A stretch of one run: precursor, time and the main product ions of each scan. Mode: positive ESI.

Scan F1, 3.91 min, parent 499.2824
m/z, Rel. Int.
113.0217, 8.4
121.0957, 8.7
135.0810, 8.0
175.1513, 8.4
195.1747, 8.4
217.1567, 8.7
257.1630, 9.0
259.0908, 11.3
261.1101, 100.0
262.1152, 13.2
265.0886, 9.6
283.2382, 8.4
312.1544, 8.4
341.2444, 11.3
365.2001, 9.3
429.2373, 11.6
441.1447, 8.7
461.3321, 8.4
462.2880, 10.3
465.2482, 10.9
496.2883, 9.6
497.2357, 9.6

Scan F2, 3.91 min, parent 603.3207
m/z, Rel. Int.
119.0825, 8.7
232.1770, 8.3
251.1661, 8.3
257.1311, 9.0
261.1090, 13.7
290.1797, 9.0
313.1493, 8.7
314.9427, 8.3
337.1082, 12.7
341.2408, 9.0
359.1388, 8.3
365.1343, 100.0
366.1371, 17.3
415.2574, 9.0
435.7577, 10.3
478.5268, 9.7
525.1733, 8.7
534.3160, 8.3
539.6788, 8.7
546.5129, 9.0
567.3112, 11.7
581.3333, 8.3

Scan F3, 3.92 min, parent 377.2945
m/z, Rel. Int.
107.0889, 8.1
125.0980, 10.7
143.1064, 20.5
174.9934, 4.3
199.1317, 7.9
213.1671, 4.3
217.1435, 64.8
218.1486, 14.9
249.1918, 9.6
267.1944, 6.7
269.1810, 4.7
341.2338, 4.6
359.2419, 100.0
360.2454, 16.4

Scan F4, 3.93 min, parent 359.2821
m/z, Rel. Int.
105.0333, 49.4
118.0801, 6.4
137.0589, 10.8
161.0238, 6.4
163.0749, 100.0
164.0781, 15.6
165.0806, 9.4
181.0547, 9.4
183.1366, 9.4
199.1339, 6.7
205.0229, 6.7
207.1349, 6.7
213.1701, 6.7
227.1333, 6.7
253.1360, 6.7
278.1053, 7.2
307.1827, 12.8
308.2011, 6.9
323.1930, 10.6
327.1861, 11.1
327.2174, 8.6
341.2076, 7.2

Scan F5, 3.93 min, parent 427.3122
m/z, Rel. Int.
127.1097, 51.1
137.0568, 70.2
143.1048, 55.3
176.0760, 53.2
178.0762, 55.3
206.1603, 51.1
207.0863, 51.1
218.0658, 66.0
222.1185, 53.2
238.0878, 53.2
240.2004, 55.3
246.0989, 53.2
249.0876, 55.3
275.1270, 76.6
298.1484, 63.8
302.2338, 53.2
325.1461, 53.2
377.2321, 87.2
385.1384, 53.2
395.1008, 55.3
407.2440, 91.5
425.2531, 100.0

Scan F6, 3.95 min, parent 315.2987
m/z, Rel. Int.
91.0563, 4.9
105.0341, 33.2
136.0863, 4.9
138.0648, 5.1
139.0689, 4.9
149.0596, 93.5
150.0612, 10.2
155.1371, 5.1
158.1779, 5.5
179.1049, 5.3
186.1161, 5.3
199.1329, 5.1
203.0631, 4.9
212.1290, 5.5
212.2003, 100.0
213.2035, 16.1
223.1342, 5.7
265.1768, 6.1
274.9740, 5.3
283.2043, 5.5
302.0434, 5.5
313.1637, 9.1

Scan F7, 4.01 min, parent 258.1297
m/z, Rel. Int.
105.0334, 47.0
106.0380, 9.3
117.0895, 4.7
163.0750, 100.0
164.0784, 23.3
239.1276, 45.7
240.1302, 15.9
241.1353, 4.0

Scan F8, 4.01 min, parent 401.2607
m/z, Rel. Int.
111.0804, 40.0
117.0926, 31.2
125.0929, 49.6
157.0851, 40.8
171.1007, 100.0
175.0976, 44.8
183.0952, 28.0
184.0471, 22.4
189.1140, 63.2
190.1275, 25.6
191.1089, 27.2
213.1131, 96.8
227.1251, 45.6
238.0952, 23.2
255.1616, 21.6
283.1107, 22.4
340.0735, 21.6
347.2187, 28.0
364.2240, 32.0
383.2136, 42.4
385.2193, 26.4
399.2009, 25.6

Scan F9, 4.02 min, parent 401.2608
m/z, Rel. Int.
97.1049, 28.7
109.0641, 25.5
125.0943, 36.2
133.0878, 28.7
135.0838, 25.5
137.0993, 27.7
155.1097, 27.7
156.0918, 25.5
157.0859, 30.9
171.0993, 76.6
175.0949, 60.6
210.0751, 27.7
211.0964, 26.6
226.0855, 25.5
226.1124, 25.5
227.1277, 100.0
235.1403, 29.8
325.1497, 25.5
365.2271, 33.0
383.2039, 51.1
384.2643, 27.7
399.1898, 26.6

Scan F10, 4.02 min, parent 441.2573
m/z, Rel. Int.
95.0819, 37.7
121.1031, 34.8
123.0857, 36.2
127.0679, 33.3
143.1012, 40.6
163.0787, 34.8
171.1301, 34.8
175.0484, 33.3
197.0844, 40.6
203.0573, 40.6
219.1384, 36.2
225.1120, 37.7
233.0807, 37.7
249.0903, 36.2
276.1257, 34.8
285.1783, 34.8
302.0813, 34.8
368.1385, 39.1
403.2375, 53.6
412.2155, 36.2
425.3071, 100.0
439.2792, 34.8

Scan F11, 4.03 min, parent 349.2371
m/z, Rel. Int.
104.0587, 59.0
105.0386, 56.4
110.0609, 61.5
125.0597, 64.1
125.0958, 56.4
131.0498, 56.4
133.0809, 56.4
165.1034, 59.0
178.1369, 59.0
221.1000, 79.5
223.1322, 61.5
229.1028, 59.0
238.0939, 69.2
250.1049, 59.0
252.1244, 69.2
261.0540, 92.3
295.2371, 59.0
313.0924, 59.0
325.1605, 61.5
332.2687, 61.5
333.1997, 89.7
347.1845, 100.0

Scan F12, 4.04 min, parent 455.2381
m/z, Rel. Int.
107.0864, 48.2
119.0889, 44.6
151.0731, 44.6
163.0730, 73.2
201.0199, 51.8
214.1085, 48.2
215.1454, 46.4
261.1130, 83.9
295.0836, 50.0
304.2000, 48.2
334.6724, 51.8
337.1941, 73.2
337.6506, 46.4
340.1761, 51.8
383.2752, 53.6
393.1782, 46.4
419.1920, 46.4
444.1935, 46.4
452.2720, 57.1
453.1447, 50.0
453.2026, 100.0
453.2787, 96.5

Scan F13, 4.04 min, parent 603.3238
m/z, Rel. Int.
137.0668, 4.6
143.1118, 4.1
145.0999, 6.8
223.1328, 6.1
227.1241, 6.4
243.1612, 5.1
261.1080, 16.5
262.1141, 8.1
332.2001, 4.1
365.1343, 100.0
365.2036, 7.4
366.1374, 30.7
407.3419, 4.1
533.6951, 4.1

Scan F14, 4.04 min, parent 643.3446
m/z, Rel. Int.
105.0733, 10.7
107.0471, 16.6
114.0830, 11.1
131.0840, 11.1
132.1012, 11.5
149.0554, 11.5
160.9901, 16.6
181.0492, 100.0
182.0521, 13.0
199.0573, 30.0
200.0627, 14.2
249.1093, 13.4
261.1094, 17.0
325.0911, 18.6
343.1010, 31.2
383.2052, 13.0
385.8758, 10.7
407.1628, 19.4
417.1537, 23.7
502.9506, 12.3
567.6514, 10.7
574.8409, 11.1

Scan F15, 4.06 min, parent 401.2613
m/z, Rel. Int.
95.0860, 24.8
125.0961, 53.1
139.0744, 20.0
157.0858, 76.6
171.1008, 71.0
175.0983, 33.1
181.0547, 20.0
189.1129, 53.8
213.1114, 87.6
214.1145, 42.7
217.1393, 33.1
227.1283, 100.0
228.1274, 42.7
239.1220, 36.5
245.1372, 26.9
258.1069, 26.9
285.1384, 19.3
292.1472, 21.4
369.1913, 26.9
383.2081, 35.2
385.2194, 29.7
387.2372, 24.1

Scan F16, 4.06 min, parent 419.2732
m/z, Rel. Int.
171.1028, 5.4
213.1117, 27.0
214.1142, 6.8
227.1282, 51.2
228.1325, 5.1
231.1232, 27.5
245.1388, 26.5
383.2068, 19.4
384.2144, 5.8
401.2166, 100.0
402.2203, 22.5

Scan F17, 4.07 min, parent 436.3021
m/z, Rel. Int.
97.1020, 7.7
125.0948, 11.5
127.0435, 4.7
131.0318, 4.9
157.0858, 9.2
163.0769, 6.1
213.1123, 25.4
217.1092, 4.9
227.1276, 44.3
228.1346, 6.3
231.1241, 24.7
232.1294, 7.1
245.1398, 23.0
319.1633, 8.0
320.1525, 6.6
383.2050, 27.0
384.2114, 5.9
401.2187, 100.0
401.3097, 4.9
402.2223, 32.7
403.2199, 8.3
433.2207, 7.7

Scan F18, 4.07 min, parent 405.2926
m/z, Rel. Int.
125.0953, 11.7
143.1055, 5.7
171.1004, 21.9
189.1124, 12.0
217.1431, 73.6
218.1481, 10.5
227.1286, 30.6
245.1385, 100.0
246.1409, 9.9
369.2264, 38.5
370.2308, 4.2
371.2108, 4.0
387.2382, 90.6
388.2406, 18.5
389.2428, 4.8

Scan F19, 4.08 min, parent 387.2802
m/z, Rel. Int.
125.0963, 100.0
143.1032, 25.6
163.0734, 34.7
171.1042, 38.8
189.1133, 47.9
198.0768, 28.1
199.1343, 23.1
227.1267, 52.9
245.1360, 58.7
269.1209, 30.6
277.1810, 25.6
293.0484, 26.4
316.1256, 24.8
324.0935, 45.4
333.2469, 28.1
351.2587, 36.4
352.2197, 30.6
367.2488, 34.7
369.2260, 52.9
371.2065, 28.9
384.2770, 40.5
385.2773, 29.7

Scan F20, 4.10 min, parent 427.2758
m/z, Rel. Int.
97.1050, 66.7
107.0866, 77.8
109.1057, 69.4
121.0637, 69.4
127.0815, 66.7
133.1009, 88.9
134.1060, 69.4
151.1123, 72.2
201.1215, 77.8
251.1658, 69.4
252.0867, 72.2
255.1262, 75.0
295.1782, 77.8
310.1270, 72.2
338.6963, 77.8
377.2505, 75.0
394.2710, 69.4
395.2428, 94.5
395.2902, 100.0
409.2543, 83.3
425.2196, 94.5
425.2610, 83.3

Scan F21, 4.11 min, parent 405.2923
m/z, Rel. Int.
125.0967, 6.3
171.1029, 8.3
189.1128, 6.1
217.1431, 15.9
218.1467, 4.6
227.1283, 13.4
245.1383, 25.6
246.1412, 6.3
369.2278, 21.6
370.2303, 4.2
387.2376, 100.0
388.2419, 18.8

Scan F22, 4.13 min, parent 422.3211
m/z, Rel. Int.
125.0963, 8.5
135.0934, 6.1
191.0371, 6.1
217.1420, 25.0
227.1271, 15.5
229.1493, 6.1
245.1380, 26.7
261.1108, 12.3
263.1597, 7.4
285.1646, 6.8
305.1295, 7.0
367.2415, 8.1
369.2271, 21.6
385.2307, 10.2
385.2606, 7.2
387.2382, 100.0
388.2437, 25.9
389.2281, 6.8
389.2462, 6.6
405.2438, 10.2
407.2403, 7.0
420.2762, 7.4

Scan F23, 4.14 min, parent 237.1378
m/z, Rel. Int.
105.0337, 53.0
106.0409, 7.9
117.0933, 4.4
123.0750, 4.8
144.0889, 4.8
145.1025, 4.4
163.0751, 100.0
164.0791, 11.1
174.0821, 5.1
178.9981, 4.1
204.0563, 4.3
219.0977, 4.6
221.0946, 4.1
227.0975, 4.3
232.1165, 4.4

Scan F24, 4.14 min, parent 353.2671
m/z, Rel. Int.
123.0838, 29.6
125.0948, 31.0
131.0956, 32.4
133.1019, 29.6
149.0592, 39.4
157.1023, 49.3
167.1013, 36.6
170.1177, 38.0
175.1146, 32.4
193.1607, 29.6
211.0449, 31.0
215.1078, 36.6
223.1064, 42.3
227.0975, 38.0
244.0988, 32.4
263.1242, 35.2
267.1599, 35.2
280.1383, 33.8
290.1730, 32.4
317.1908, 31.0
351.1906, 71.8
351.2138, 100.0

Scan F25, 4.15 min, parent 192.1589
m/z, Rel. Int.
91.0545, 40.1
92.0608, 10.9
94.0766, 14.6
100.0680, 12.5
105.0297, 13.0
109.0310, 9.9
118.0736, 12.0
119.0493, 100.0
120.0542, 21.9
123.0450, 10.4
133.1178, 12.0
135.1145, 49.0
138.0440, 13.5
145.1096, 10.9
147.1115, 10.4
161.0515, 10.4
163.0738, 12.5
166.0527, 9.9
167.9823, 10.4
173.1310, 13.0
176.1499, 12.0
180.0955, 10.9

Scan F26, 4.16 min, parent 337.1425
m/z, Rel. Int.
119.0890, 40.7
123.0803, 40.7
128.0606, 45.8
143.1095, 39.0
147.0801, 35.6
163.0721, 40.7
167.0714, 40.7
171.1018, 64.4
172.0471, 40.7
182.0995, 39.0
183.1006, 64.4
192.1505, 39.0
253.1897, 40.7
276.1723, 40.7
283.1677, 37.3
287.1461, 42.4
303.1999, 56.0
304.2557, 37.3
306.1660, 42.4
318.2004, 49.2
335.1783, 100.0
335.2173, 78.0

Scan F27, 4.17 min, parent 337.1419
m/z, Rel. Int.
103.0513, 29.9
104.0548, 37.7
111.0812, 32.5
127.0053, 36.4
135.1209, 35.1
163.0712, 29.9
165.1279, 32.5
172.1122, 31.2
187.1156, 29.9
188.0142, 29.9
189.0898, 33.8
191.0469, 31.2
205.1024, 35.1
226.1185, 33.8
247.1301, 31.2
285.1449, 32.5
293.1776, 33.8
294.2747, 31.2
317.1726, 31.2
318.1573, 33.8
328.9648, 29.9
335.2236, 100.0

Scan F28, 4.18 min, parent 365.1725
m/z, Rel. Int.
91.0525, 53.5
105.0326, 58.1
109.1016, 53.5
141.0453, 55.8
164.0781, 53.5
166.0987, 60.5
184.0551, 55.8
191.1513, 53.5
203.1057, 83.7
209.1144, 55.8
223.1288, 60.5
233.1532, 58.1
238.1125, 62.8
251.0870, 58.1
254.9897, 60.5
255.1008, 62.8
277.2106, 65.1
293.2132, 93.0
347.2086, 55.8
363.1771, 100.0
363.2169, 97.6
363.2541, 86.0

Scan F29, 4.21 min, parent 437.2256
m/z, Rel. Int.
93.0707, 10.5
119.0839, 13.3
123.0770, 20.6
149.1269, 13.7
163.0712, 10.5
213.1612, 11.7
235.0972, 11.3
235.1339, 37.1
293.1315, 13.3
295.1541, 32.3
296.1559, 13.7
317.1361, 33.1
318.1443, 14.5
358.2346, 10.9
365.2339, 10.9
377.1572, 100.0
378.1609, 33.5
379.1630, 13.3
400.1743, 10.9
435.1839, 27.8
435.2393, 95.6
435.2707, 80.2

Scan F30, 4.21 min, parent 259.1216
m/z, Rel. Int.
98.9712, 40.0
105.0325, 50.8
105.0678, 70.7
118.1016, 38.5
123.0836, 38.5
137.0635, 46.2
139.0712, 50.8
149.0978, 40.0
149.1318, 64.6
152.0596, 38.5
163.1448, 41.5
164.0795, 100.0
165.0838, 38.5
165.1290, 38.5
179.0803, 38.5
215.0264, 43.1
217.1066, 38.5
224.1645, 41.5
225.1420, 50.8
228.0995, 44.6
250.1082, 43.1
253.1390, 41.5

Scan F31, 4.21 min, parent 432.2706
m/z, Rel. Int.
105.0713, 8.6
127.1119, 12.2
129.0719, 10.3
175.1080, 10.7
181.0519, 10.5
199.1008, 8.4
225.1113, 13.1
226.0857, 13.4
227.1280, 14.3
235.0941, 8.8
235.1329, 100.0
236.1336, 15.5
239.1285, 11.9
243.1305, 10.7
245.1399, 8.8
295.1526, 47.7
296.1537, 13.8
377.2289, 9.8
395.1999, 8.6
397.2368, 8.1
399.2520, 8.8
415.2339, 16.9

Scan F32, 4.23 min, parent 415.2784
m/z, Rel. Int.
95.0859, 9.6
97.0987, 14.0
107.0842, 14.9
119.0845, 10.0
125.0948, 37.1
135.0801, 9.3
143.1094, 11.2
163.0737, 8.2
171.1019, 48.7
172.1078, 10.3
175.1090, 9.1
189.1111, 69.0
190.1127, 8.6
209.1185, 7.7
227.1280, 100.0
227.1575, 12.4
245.1376, 12.4
259.0948, 19.3
261.1121, 22.4
397.2204, 41.0
398.2234, 13.1
399.2319, 10.7

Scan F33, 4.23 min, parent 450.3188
m/z, Rel. Int.
107.0821, 4.0
125.0965, 10.6
171.1024, 8.9
189.1112, 5.5
227.1269, 41.5
228.1301, 7.8
245.1383, 100.0
246.1402, 12.2
261.1066, 4.3
333.1689, 4.4
397.2215, 23.7
398.2264, 7.0
415.2308, 63.8
416.2369, 14.8

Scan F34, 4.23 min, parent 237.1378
m/z, Rel. Int.
103.0513, 5.4
105.0337, 68.6
106.0361, 5.8
109.0600, 5.4
109.0974, 8.4
115.0755, 11.9
117.0904, 5.6
125.0965, 9.1
131.1045, 5.4
136.9854, 5.6
137.0948, 5.6
153.0139, 5.8
153.0861, 14.0
163.0750, 100.0
169.0717, 5.4
171.1028, 5.8
173.0786, 5.6
177.0901, 7.7
178.9978, 5.4
194.0429, 7.0
213.0480, 6.5
227.0566, 10.0

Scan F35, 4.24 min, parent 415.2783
m/z, Rel. Int.
107.0851, 15.6
123.0784, 12.6
125.0960, 39.2
126.0979, 22.5
143.1049, 16.2
153.0910, 14.0
155.1081, 14.5
171.1013, 83.3
172.1055, 12.1
189.1110, 46.6
190.1155, 16.2
213.1106, 10.7
227.1283, 100.0
245.1403, 15.6
259.1273, 11.5
261.1074, 54.5
262.1101, 20.3
377.2319, 11.0
381.2295, 20.3
395.2376, 13.7
397.2201, 26.3
398.2214, 23.3

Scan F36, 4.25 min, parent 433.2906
m/z, Rel. Int.
171.0996, 10.4
189.1131, 7.0
227.1282, 48.3
228.1312, 8.9
245.1388, 100.0
246.1407, 20.5
293.1370, 4.5
397.2220, 14.8
398.2299, 6.9
415.2333, 31.9
416.2378, 12.2
417.2391, 4.8
431.2365, 5.6

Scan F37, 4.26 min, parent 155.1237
m/z, Rel. Int.
91.0543, 4.3
95.0501, 6.6
99.0430, 7.2
100.0481, 4.1
107.0872, 7.3
109.1012, 100.0
110.1049, 6.8
127.1151, 4.3
133.0513, 4.4
137.0957, 29.8
138.0975, 6.5
142.0720, 4.6

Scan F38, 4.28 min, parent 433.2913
m/z, Rel. Int.
125.0957, 6.3
171.1006, 7.9
189.1109, 7.0
227.1281, 100.0
228.1318, 9.9
245.1384, 61.9
246.1406, 7.8
397.2218, 41.3
398.2243, 9.2
415.2333, 98.2
416.2357, 26.3
417.2361, 4.4

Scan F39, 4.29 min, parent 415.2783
m/z, Rel. Int.
93.0655, 6.1
97.1012, 5.8
107.0855, 8.3
125.0959, 16.7
126.1011, 6.1
131.0886, 5.8
143.1064, 5.4
153.0932, 11.3
165.1265, 5.1
171.1013, 42.8
172.1058, 7.6
189.1127, 45.3
199.1311, 5.8
209.1209, 13.5
227.1276, 100.0
228.1297, 19.5
245.1378, 8.5
359.2304, 5.1
380.2514, 6.1
397.2212, 40.9
398.2263, 11.1
399.2364, 6.6

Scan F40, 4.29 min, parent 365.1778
m/z, Rel. Int.
93.0439, 32.1
100.0481, 27.2
141.0879, 28.4
163.0737, 27.2
163.1195, 27.2
164.8584, 30.9
171.0809, 28.4
172.1123, 29.6
175.0723, 28.4
185.0599, 35.8
207.1377, 28.4
209.1254, 29.6
216.0972, 28.4
227.0583, 30.9
239.1353, 35.8
243.0966, 100.0
259.0377, 28.4
260.1460, 27.2
273.2033, 28.4
304.1516, 29.6
319.1089, 30.9
328.1721, 30.9

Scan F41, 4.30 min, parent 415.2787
m/z, Rel. Int.
97.0989, 4.4
107.0859, 7.8
117.0672, 7.9
125.0969, 37.5
141.0929, 6.7
167.1073, 4.9
171.1011, 51.3
189.1111, 31.0
207.1319, 4.6
209.1148, 6.8
223.1328, 5.0
227.1279, 100.0
228.1308, 18.6
229.1331, 4.8
235.1303, 4.9
245.1387, 4.6
261.1071, 12.7
277.1742, 5.8
378.2422, 4.6
379.2434, 6.9
397.2213, 39.6
398.2251, 15.0

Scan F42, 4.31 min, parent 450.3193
m/z, Rel. Int.
171.1035, 6.2
189.1121, 9.2
209.1203, 4.4
227.1277, 59.8
228.1311, 9.5
245.1378, 61.6
246.1425, 11.1
397.2202, 28.8
415.2316, 100.0
416.2336, 25.7
448.2353, 5.3

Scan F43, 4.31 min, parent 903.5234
m/z, Rel. Int.
95.0510, 10.6
131.0833, 14.1
137.0948, 8.5
209.0470, 8.8
223.0659, 11.7
227.0578, 17.9
237.0951, 10.3
245.0705, 22.0
263.0765, 18.5
283.0835, 17.0
293.0652, 8.5
301.0969, 22.3
302.1039, 12.0
319.1090, 9.1
351.1318, 9.7
418.2523, 10.3
455.2229, 13.5
471.1882, 100.0
472.1922, 18.8
473.1891, 11.4
764.4279, 9.7
901.4323, 9.4

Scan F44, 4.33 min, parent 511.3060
m/z, Rel. Int.
105.0346, 13.7
121.0342, 13.7
135.0785, 21.0
178.9978, 14.2
183.0685, 24.7
189.1308, 16.3
196.1060, 14.7
201.0814, 46.3
207.1118, 15.3
219.0903, 33.7
237.1009, 50.5
245.1369, 24.7
327.1872, 33.1
345.1932, 41.0
363.2061, 100.0
385.1926, 16.3
389.1931, 14.7
459.2743, 18.9
471.2945, 21.0
489.3093, 38.4
509.2367, 19.5
509.2964, 26.8

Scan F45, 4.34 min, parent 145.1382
m/z, Rel. Int.
97.0638, 18.9
103.0750, 95.3
104.0803, 21.7
109.1019, 70.7
115.0745, 32.1
117.0905, 100.0
117.9590, 19.8
118.0928, 23.6
120.1021, 17.9
127.1106, 37.7
128.1168, 27.4

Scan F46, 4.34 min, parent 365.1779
m/z, Rel. Int.
99.0415, 19.8
109.0619, 19.0
110.9811, 19.0
115.0044, 19.0
117.0710, 20.6
151.0717, 21.4
157.0995, 31.8
165.0942, 21.4
173.1119, 22.2
183.0736, 26.2
187.0802, 23.0
189.1199, 19.0
195.0998, 19.0
201.0791, 31.0
217.0890, 20.6
237.0978, 27.8
243.0982, 30.2
277.2105, 29.4
289.1404, 19.8
345.1935, 32.5
350.1786, 20.6
363.2031, 100.0

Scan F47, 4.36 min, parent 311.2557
m/z, Rel. Int.
109.1010, 13.1
113.0942, 11.2
119.0878, 12.7
139.1112, 16.5
149.1318, 14.6
155.1081, 20.4
173.1144, 30.4
179.1063, 15.0
189.1243, 20.4
193.1530, 15.0
201.0786, 14.6
209.1152, 23.8
237.1020, 17.7
273.1863, 13.5
275.1990, 21.5
277.2208, 19.2
292.2137, 12.7
293.1673, 16.9
293.2112, 100.0
309.1264, 11.5
309.1939, 20.8
309.2094, 16.5

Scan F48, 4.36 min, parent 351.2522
m/z, Rel. Int.
105.0366, 37.3
111.0582, 28.0
123.0792, 30.7
138.0789, 34.7
139.0712, 28.0
152.0988, 30.7
153.0910, 30.7
155.1135, 30.7
159.0844, 38.7
163.0716, 30.7
191.1018, 28.0
195.1012, 32.0
199.1329, 33.3
233.1320, 29.3
237.1624, 29.3
251.1692, 29.3
289.2351, 30.7
304.2034, 30.7
315.1575, 29.3
328.7268, 30.7
339.0805, 30.7
349.2021, 100.0

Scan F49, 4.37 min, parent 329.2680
m/z, Rel. Int.
91.0535, 13.3
105.0329, 30.5
105.0698, 11.4
121.1006, 12.7
139.1111, 20.3
149.0594, 100.0
153.0899, 13.0
155.1068, 40.9
156.1093, 14.6
157.1224, 61.6
163.1118, 15.6
165.1263, 13.3
173.1154, 16.5
193.1252, 13.6
195.1378, 27.0
209.1109, 11.1
275.2029, 20.3
293.2098, 84.1
294.2143, 16.8
295.2248, 13.6
311.2237, 51.4
312.2266, 11.1

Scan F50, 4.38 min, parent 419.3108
m/z, Rel. Int.
99.0424, 12.5
123.0801, 9.7
159.1132, 11.8
181.0466, 10.4
217.1425, 25.8
218.1438, 12.9
227.1245, 17.6
229.1362, 13.6
231.1609, 16.8
241.1429, 30.8
242.1424, 10.0
245.0717, 9.7
245.1403, 17.6
259.1512, 41.6
276.1557, 11.5
383.2405, 10.4
384.2466, 12.2
385.2237, 29.4
399.2421, 18.3
401.2543, 100.0
402.2580, 54.1
417.2216, 14.0

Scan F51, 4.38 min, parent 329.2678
m/z, Rel. Int.
105.0315, 46.8
109.1049, 11.1
123.0440, 9.3
131.0841, 13.9
149.0588, 100.0
149.0930, 13.6
149.1351, 9.3
155.1075, 12.9
167.1069, 11.8
195.1370, 10.7
201.0849, 8.9
211.1333, 11.8
212.1391, 11.8
247.1207, 8.9
275.2004, 10.7
277.2140, 13.6
293.1743, 9.3
293.2119, 29.3
295.1904, 25.0
295.2272, 10.7
296.2342, 11.4
311.1880, 13.6

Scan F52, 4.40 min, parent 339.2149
m/z, Rel. Int.
105.0347, 9.8
129.0729, 5.2
142.9622, 5.0
159.1297, 5.6
159.1598, 5.0
174.0112, 5.0
184.1038, 5.0
191.1872, 5.0
195.1497, 5.4
237.1443, 5.0
250.1085, 5.2
264.0957, 5.0
271.1731, 5.6
279.0942, 5.0
295.9623, 5.0
311.1926, 7.1
319.1588, 5.0
337.1043, 100.0
337.1632, 8.3
337.2016, 9.0
337.2376, 6.2
339.2123, 8.3

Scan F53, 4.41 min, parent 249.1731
m/z, Rel. Int.
109.0975, 16.1
116.9636, 18.6
128.0179, 19.5
134.0761, 18.6
140.0602, 17.8
153.0936, 19.5
153.1305, 16.9
163.0815, 16.1
180.0742, 19.5
185.1412, 16.9
189.1310, 16.9
191.1009, 20.3
193.1634, 20.3
205.1239, 20.3
209.1600, 21.2
218.0629, 19.5
221.0885, 18.6
228.1052, 16.1
231.1371, 23.7
237.0708, 16.9
247.0991, 17.8
247.1344, 100.0

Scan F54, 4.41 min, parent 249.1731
m/z, Rel. Int.
110.1049, 23.2
111.0477, 33.7
121.0630, 31.6
123.0748, 26.3
130.9726, 27.4
149.0615, 24.2
151.0439, 22.1
153.0911, 26.3
157.1021, 26.3
165.1317, 42.1
184.0848, 24.2
195.1385, 24.2
198.0683, 24.2
201.1836, 29.5
212.0886, 27.4
213.0510, 22.1
218.0834, 23.2
218.1303, 25.3
220.1241, 25.3
224.1170, 26.3
241.1133, 24.2
247.1314, 100.0

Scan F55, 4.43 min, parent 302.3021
m/z, Rel. Int.
108.0802, 5.2
124.0849, 5.0
137.0599, 4.7
144.0720, 4.7
147.1192, 5.0
183.1715, 4.7
185.1004, 5.0
200.2027, 6.8
213.1264, 4.7
236.2346, 31.8
239.1168, 4.7
247.1631, 5.6
249.2444, 5.0
251.1984, 7.0
266.2467, 100.0
267.2514, 22.1
278.1332, 7.8
284.2582, 10.1
285.1483, 4.8
293.1231, 5.2
294.1520, 5.2
295.1690, 5.2

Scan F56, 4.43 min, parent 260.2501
m/z, Rel. Int.
97.0600, 16.6
106.0863, 100.0
127.1129, 13.9
133.1040, 16.6
147.0439, 13.2
147.1138, 15.9
155.1445, 13.2
163.0763, 13.2
183.0908, 14.6
188.9778, 15.2
189.1227, 15.9
192.1367, 15.2
194.1094, 15.2
199.1683, 79.5
207.1416, 23.2
213.1583, 13.2
225.1420, 13.2
227.1555, 14.6
231.1298, 15.2
236.1195, 17.2
251.1406, 13.9
252.0710, 13.2

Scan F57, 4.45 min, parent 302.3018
m/z, Rel. Int.
95.0849, 4.6
106.0621, 4.2
107.0719, 4.2
109.1008, 7.0
123.1344, 5.0
127.0726, 7.6
183.1737, 12.4
225.1511, 4.3
229.1754, 4.6
236.2370, 16.6
240.0987, 4.8
243.1366, 4.0
249.2182, 4.6
264.2332, 7.4
266.2472, 100.0
267.2506, 23.5
284.2582, 10.8
285.1732, 5.3
287.1731, 5.3

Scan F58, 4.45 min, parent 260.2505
m/z, Rel. Int.
93.0727, 8.9
106.0865, 100.0
107.0904, 7.3
130.9999, 7.0
139.0690, 7.6
154.0939, 7.3
157.0299, 7.3
164.0604, 7.0
164.1190, 7.0
165.0795, 7.6
189.0872, 7.0
199.1685, 50.0
200.0917, 9.2
200.1696, 7.6
215.1806, 8.3
220.1081, 8.3
234.1076, 8.0
240.1018, 8.3
242.0991, 7.6
242.2096, 9.2
252.1121, 8.3
254.1302, 8.6

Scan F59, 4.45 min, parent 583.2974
m/z, Rel. Int.
113.0978, 27.8
115.0535, 27.8
127.1085, 31.1
129.0683, 26.7
141.0880, 27.8
143.1095, 30.0
145.1024, 28.9
152.0817, 26.7
219.1476, 31.1
225.0497, 32.2
229.1543, 28.9
267.1575, 33.3
271.1698, 28.9
320.2394, 31.1
391.2413, 40.0
431.2483, 28.9
438.2512, 28.9
545.3804, 38.9
550.2839, 30.0
580.3516, 27.8
581.2736, 34.5
581.3622, 100.0

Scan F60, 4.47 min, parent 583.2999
m/z, Rel. Int.
135.0793, 67.8
145.0966, 62.5
151.0805, 46.4
159.1162, 66.1
164.0730, 51.8
191.1156, 48.2
219.1386, 75.0
233.2079, 46.4
251.1375, 51.8
275.1126, 50.0
310.1766, 48.2
315.1964, 53.6
343.1455, 46.4
347.1827, 69.6
523.2184, 60.7
527.3300, 64.3
531.3303, 60.7
551.3129, 50.0
568.3119, 53.6
580.3503, 50.0
581.3603, 100.0
583.2963, 83.9

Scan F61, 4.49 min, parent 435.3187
m/z, Rel. Int.
93.0650, 34.3
99.0839, 40.0
109.0995, 34.3
147.1186, 32.8
197.0539, 32.8
207.1033, 34.3
209.0851, 32.8
217.0422, 37.1
221.0731, 37.1
227.1315, 52.8
229.1469, 58.6
233.0834, 32.8
235.0941, 32.8
249.1564, 34.3
265.1790, 35.7
281.1004, 34.3
343.6576, 40.0
397.2889, 34.3
399.2519, 38.6
429.2162, 37.1
433.2349, 100.0
433.2512, 95.7

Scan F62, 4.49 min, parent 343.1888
m/z, Rel. Int.
99.0463, 4.5
105.0325, 44.9
106.0365, 10.9
109.0829, 5.1
117.0689, 8.1
149.1270, 4.7
153.0910, 9.4
155.1064, 5.1
163.0742, 100.0
164.0735, 7.3
180.1088, 4.5
189.0957, 4.9
203.1793, 4.9
209.1110, 4.7
224.1080, 5.8
247.1176, 5.1
251.2036, 4.7
275.1964, 4.7
285.0543, 5.3
291.2151, 4.7
304.1099, 4.7
322.1241, 5.8

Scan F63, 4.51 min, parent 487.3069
m/z, Rel. Int.
93.0708, 8.2
105.0678, 9.5
125.0964, 11.1
133.1025, 11.6
138.0977, 6.6
149.0955, 7.1
191.1130, 6.6
227.1265, 92.4
245.1381, 25.5
255.0883, 7.1
261.1117, 8.4
281.1392, 10.5
283.1498, 12.4
294.1113, 7.1
299.1488, 31.8
338.1150, 8.7
451.2308, 14.0
454.2650, 7.4
469.2441, 100.0
470.2494, 18.9
484.2583, 10.8
484.3874, 6.8

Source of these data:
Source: Homo sapiens
Instrument: maXis
Preparation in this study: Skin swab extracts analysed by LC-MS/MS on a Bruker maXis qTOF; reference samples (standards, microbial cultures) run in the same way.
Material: skin swab
Dataset: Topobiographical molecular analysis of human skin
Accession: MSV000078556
